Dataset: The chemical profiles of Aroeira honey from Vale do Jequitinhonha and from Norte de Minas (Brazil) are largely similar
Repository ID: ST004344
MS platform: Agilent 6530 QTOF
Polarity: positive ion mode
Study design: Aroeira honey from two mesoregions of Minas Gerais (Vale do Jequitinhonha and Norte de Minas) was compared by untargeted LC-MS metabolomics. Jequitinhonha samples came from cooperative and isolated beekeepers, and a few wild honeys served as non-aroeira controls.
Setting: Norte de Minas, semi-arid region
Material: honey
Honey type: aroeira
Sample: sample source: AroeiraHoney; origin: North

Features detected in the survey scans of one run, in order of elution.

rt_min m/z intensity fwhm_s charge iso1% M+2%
2.51 355.103 1.2e3 2 - - -
2.51 883.271 1.1e3 5 - - -
2.52 379.208 2.5e3 7 - - -
2.52 173.045 2.3e3 7 - - -
2.52 274.103 2.1e3 5 - - -
2.52 631.214 1.4e3 5 - - -
2.52 404.127 1.4e3 5 - - -
2.52 191.067 1.3e3 2 - - -
2.52 323.103 1.2e3 4 - - -
2.52 1081.344 1.1e3 6 - - -
2.53 491.138 4.7e3 9 1 26 -
2.53 116.107 2.4e3 4 - - -
2.53 653.189 2.0e3 6 - - -
2.53 175.039 1.6e3 9 - - -
2.53 113.069 1.4e3 4 - - -
2.53 159.077 1.2e3 9 - - -
2.54 126.055 3.3e3 8 - - -
2.54 374.166 3.3e3 6 - - -
2.54 666.246 2.9e3 9 1 37 -
2.54 343.143 2.5e3 10 - - -
2.54 129.053 2.0e3 9 - - -
2.54 296.133 1.9e3 5 - - -
2.54 653.192 1.9e3 6 - - -
2.54 365.059 1.8e3 5 - - -
2.54 453.174 1.8e3 3 - - -
2.54 797.231 1.7e3 7 - - -
2.54 157.050 1.6e3 8 - - -
2.54 190.105 1.5e3 6 - - -
2.54 636.183 1.2e3 7 - - -
2.54 168.069 1.2e3 4 - - -
2.55 180.086 4.2e3 9 - - -
2.55 276.109 4.1e3 8 - - -
2.55 1157.359 3.1e3 5 1 40 25
2.55 279.128 2.7e3 4 - - -
2.55 320.145 2.2e3 5 - - -
2.55 1481.467 1.4e3 7 - - -
2.55 168.065 1.4e3 4 - - -
2.55 828.298 1.3e3 6 - - -
2.56 250.129 2.8e3 5 - - -
2.56 1319.412 1.8e3 7 1 50 -
